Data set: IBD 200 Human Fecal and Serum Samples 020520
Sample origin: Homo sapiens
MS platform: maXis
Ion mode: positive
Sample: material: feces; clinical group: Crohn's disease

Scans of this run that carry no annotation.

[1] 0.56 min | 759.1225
622.0292 999
121.0635 379
138.0897 195
623.0294 139
122.0662 36
624.0339 29

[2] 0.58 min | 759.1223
622.0298 999
121.0639 462
138.0891 248
623.0262 127
139.0927 33

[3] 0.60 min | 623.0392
623.0324 999
540.0063 853
477.9891 310
558.0165 266
475.9930 159
455.9855 123
393.9701 104
415.9714 98
413.9756 91
331.9532 88
541.0098 82
457.9817 48
478.9924 38

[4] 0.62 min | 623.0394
623.0317 999
540.0049 859
477.9891 281
558.0154 236
393.9687 163
475.9935 155
455.9874 150
415.9723 120
541.0088 92
331.9516 78
413.9753 77
351.9576 58
289.9424 46
457.9831 43

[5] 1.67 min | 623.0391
623.0318 999
540.0059 933
477.9877 335
558.0168 281
475.9948 162
455.9872 154
393.9693 145
415.9698 123
541.0095 94
413.9776 82
331.9552 69
457.9839 50
351.9607 41
353.9560 40

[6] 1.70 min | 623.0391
623.0305 999
540.0061 821
477.9869 310
558.0181 264
455.9872 158
475.9939 151
393.9710 140
415.9702 116
413.9771 97
541.0085 92
331.9517 64
289.9417 61
351.9626 61
290.9302 42
478.9818 42
269.9334 39
353.9527 39

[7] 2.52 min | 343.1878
309.0494 999
327.0603 696
291.0415 207
310.0506 101
84.0783 85
328.0654 77
172.1318 75
341.1614 69
129.1068 66
172.1111 64
183.1158 55
323.0678 54

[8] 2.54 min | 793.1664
172.1317 999
173.1358 170
154.1213 142

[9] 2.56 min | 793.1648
172.1317 999
154.1211 124
173.1347 102

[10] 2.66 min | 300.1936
166.0478 999
148.0393 801
236.0543 117
84.0817 89
135.0291 86
116.0674 66
136.0600 63
211.1053 63
70.0633 62
239.1057 59
153.0385 58
168.0526 54
130.0841 52

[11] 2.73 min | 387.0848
351.0601 999
333.0494 479
369.0715 394
291.0393 268
289.0630 148
352.0604 131
263.0425 123
86.0960 70
334.0536 58
277.0576 51
353.0655 49
307.0701 48
370.0737 45
213.0732 44
84.0408 43
102.0530 43
310.0494 37
305.0545 36
236.0535 35

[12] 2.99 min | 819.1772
429.0613 999
447.0735 908
385.0669 303
430.0656 240
448.0739 145
403.0780 117
218.0431 92
240.0230 85
386.0696 59
219.0459 51
268.0842 47
404.0884 46
196.0621 45
428.0966 42

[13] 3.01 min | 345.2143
307.0697 999
263.0795 258
308.0723 234
325.0781 223
279.0752 201
280.0763 106
127.0849 99
141.0997 64
86.0955 63
72.0815 61
212.0359 56
207.0898 54
281.0935 50
326.0844 49
196.0443 48
223.0821 47
70.0637 46
235.0842 46
192.0682 44
112.0831 43
187.1069 41
264.0811 40
278.0348 40
169.0953 39
180.0385 37
155.1156 37
210.1651 35
135.0703 33
183.1155 32
297.0975 31
152.0594 30
168.0439 29
142.1149 28
218.1197 26
206.0849 26
237.0717 25

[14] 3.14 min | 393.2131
393.2077 999
216.0882 164
300.1086 148
110.0691 106
129.1017 90
240.0910 83
136.0741 68
138.0884 67
82.0632 64
147.1066 57
217.0869 55
84.0457 54
112.0844 50
70.0639 47
175.0894 43
180.1194 41

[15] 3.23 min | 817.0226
419.0035 999
421.0000 801
423.0027 141
420.0042 133
422.0047 103
221.0156 46
240.9817 25
417.9893 21
238.9832 21

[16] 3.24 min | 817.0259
419.0033 999
420.9998 941
422.9940 248
420.0049 205
422.0050 148
417.9898 40
163.0145 38
221.0145 35
444.1421 35
486.1455 30

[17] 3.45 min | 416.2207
273.1218 999
255.1099 482
256.1139 175
274.1264 143
187.0867 81
108.0825 53
301.1465 53
83.0863 51
86.0936 50
331.2173 50
136.0762 50
213.1008 48
182.0769 47
377.0688 47
397.0999 46
129.1024 45
174.0938 45
229.1549 42
84.0818 41

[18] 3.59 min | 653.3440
653.3368 999
603.1421 42
507.2345 32

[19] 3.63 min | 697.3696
697.3651 999
545.1337 42
311.0987 41
182.0641 39

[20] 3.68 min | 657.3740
657.3666 999
180.0974 76
326.1620 72
120.0808 60
181.1030 58
655.3364 57
244.0905 56
618.2217 47
187.1033 45
365.1825 45
636.2490 45
185.1363 43

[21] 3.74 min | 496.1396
180.0647 999
162.0539 736
299.0641 588
317.0755 327
281.0545 228
300.0698 100
181.0667 91
318.0811 72
136.0383 71
163.0554 53
86.0952 52
182.0679 33
129.1013 31
282.1035 30
307.0765 29
156.0749 29
201.1186 28
120.0788 26
164.0305 25
180.0982 25
416.1845 25
476.1072 25
478.1243 25
166.0522 24
162.0874 24
218.0845 24
229.1422 23
277.1424 23
204.0673 22
228.0962 22
236.1378 21
295.1065 21

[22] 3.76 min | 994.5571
768.3793 999
994.5464 430
769.3803 309
770.3780 139
671.3169 49
508.2426 48
309.1307 37
771.3948 37

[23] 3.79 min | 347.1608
148.0382 999
166.0488 367
120.0412 153
149.0409 95
151.0880 46
329.0783 43
347.1625 43
81.0297 41
131.0820 41
332.2004 41
180.1004 40
104.0506 37

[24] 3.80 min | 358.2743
162.0538 999
180.0638 478
106.0642 136
134.0571 123
163.0554 50
135.0302 31
150.0331 27
339.2006 23
86.0951 22
308.1398 21

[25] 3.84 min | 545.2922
545.2858 999
86.0962 137
543.2397 112
542.7848 107
542.2754 99
529.3035 94
465.2058 73
180.1008 71
414.2375 65
543.2846 57
515.4185 50
133.0865 49
217.1137 48

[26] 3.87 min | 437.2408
422.1341 999
405.1071 966
387.0961 298
420.0852 290
423.1348 144
404.1233 141
421.0865 98
402.0753 80
377.1097 77
297.0508 70
406.1079 70
315.0670 66
359.0988 54
180.1019 34
116.0693 30
133.0828 30
360.1080 30
424.1220 30
376.1285 29
403.0684 28
388.0954 25
422.0717 24
110.0707 23
126.0918 23
421.1335 23
341.9746 22
381.1834 22
395.6849 22

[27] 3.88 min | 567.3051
567.2978 999
339.1651 433
564.2987 158
564.7980 94
89.0578 84
231.1687 72
565.2891 71
168.0946 55
243.1295 52
180.1025 48
116.0676 44
434.1106 44
331.1581 43
180.0640 39
376.1609 38
548.2115 38

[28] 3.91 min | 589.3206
589.3130 999
133.0856 133
180.0991 93
229.1550 67
586.8065 62
199.0956 55
587.3067 55
586.3021 53
434.2195 53
86.0947 45
578.3129 44
243.0862 39
263.1354 38
157.0833 37
464.1576 37
557.2198 37
375.2000 36
457.1780 36

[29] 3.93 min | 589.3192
589.3134 999
133.0838 135
586.2976 130
586.8134 129
180.1005 118
257.1166 78
89.0569 71
177.1082 70
86.0961 56
348.1772 56
587.2995 54
229.1165 52
415.2625 52
130.0862 50
362.1686 49
562.0367 47
349.1869 46
219.1368 44
375.1987 44
558.0134 44
220.1113 43
305.1882 41
355.2402 41
433.2350 40

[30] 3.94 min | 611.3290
611.3229 999
608.3163 141
133.0823 137
609.3135 90
440.2166 87
177.1071 86
310.1451 69
147.0369 68
130.0839 64
89.0580 60
595.2162 59

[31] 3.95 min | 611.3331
608.3074 999
89.0576 701
608.8255 438
133.0858 435
609.3115 357
463.2651 344
180.1010 301
349.1804 273
111.0422 263
503.1659 245
217.0996 224
136.0754 221
609.1411 221
594.2589 210
261.1304 200

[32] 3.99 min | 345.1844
285.1601 999
286.1641 720
227.1550 642
271.1437 570
213.1360 471
197.1080 439
211.1239 312
198.1127 267
166.0832 256
257.1255 241
226.1465 239
148.0759 230
194.0792 220
120.0807 218
180.0976 214
273.1546 180
146.0568 167
106.0642 166
108.0809 148
272.1457 138
327.1657 131
96.0421 129
156.0762 126
168.8594 119
81.0676 117
268.1518 117
178.0841 101

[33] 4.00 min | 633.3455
633.3368 999
133.0838 127
89.0581 122
630.3172 106
177.1112 99
180.1024 87
87.0429 75
504.2625 69
630.8282 67
283.1702 65
631.3321 63
225.1194 60
481.2520 53
155.0685 47
285.1604 45
614.1795 45
433.2589 42
487.2177 41
450.2231 38
253.1266 38

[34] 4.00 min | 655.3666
89.0587 999
133.0840 900
652.3491 836
652.8497 807
644.8706 744
215.1356 657
646.3615 430
560.5621 401
636.3148 401
180.0660 395
653.3347 383
166.0826 378
230.1115 378
442.2087 360
305.1845 354
481.2691 354
305.2975 337

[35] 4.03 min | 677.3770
677.3674 999
674.3578 148
177.1083 141
674.8543 111
133.0835 108
675.3646 80
155.0706 67
89.0588 54
180.1014 54
481.2611 50
305.1570 49
131.0662 49
402.9517 48
210.1087 47
517.2438 47
670.3325 47
173.0832 46
305.1831 42

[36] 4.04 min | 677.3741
677.3658 999
674.3581 152
133.0830 146
675.3561 63
89.0605 62
199.0912 48
177.1060 46
287.1467 42
155.0718 36
305.1809 35
481.2743 31
675.2661 31
667.3802 31
331.1698 29
525.0571 29
674.8563 29
674.2495 28
393.2185 28

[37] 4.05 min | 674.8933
133.0842 999
177.1106 572
481.2684 394
180.0983 262
215.1335 259
672.3060 226
89.0583 223
305.1873 220
155.0661 214
182.0822 202
671.3542 202
371.2275 199
349.1854 187
531.2758 184
181.0484 180

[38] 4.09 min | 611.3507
611.3437 999
470.2646 752
486.2585 671
345.1800 554
471.2689 342
487.2614 182
346.1797 122
344.1736 83
609.3311 61
488.2635 54
180.0998 43
343.1696 34
166.0860 34
472.2679 33
142.0857 29
347.1873 29
468.2510 26
126.0905 22
98.0578 19
217.1041 19
303.1682 18
593.3305 16
210.1137 16
124.0734 15

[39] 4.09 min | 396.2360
180.1005 999
181.1025 154
120.0794 106
162.0901 93
209.0739 92
105.0294 68
292.0898 68
182.1028 63
126.0898 58
115.9598 57
84.0782 56
169.0966 53
271.1371 53

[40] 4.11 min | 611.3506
470.2645 999
611.3445 861
345.1795 762
486.2586 643
471.2682 285
487.2615 269
346.1854 123
180.1017 101
142.0843 73
344.1698 70
472.2667 64
609.3248 52
305.1962 33
484.2401 33
319.1699 27
295.1519 27
488.2789 25
485.2481 24
347.1776 23
343.1644 22
291.1653 21
468.2560 21
212.1221 20
331.1596 20
442.2308 20
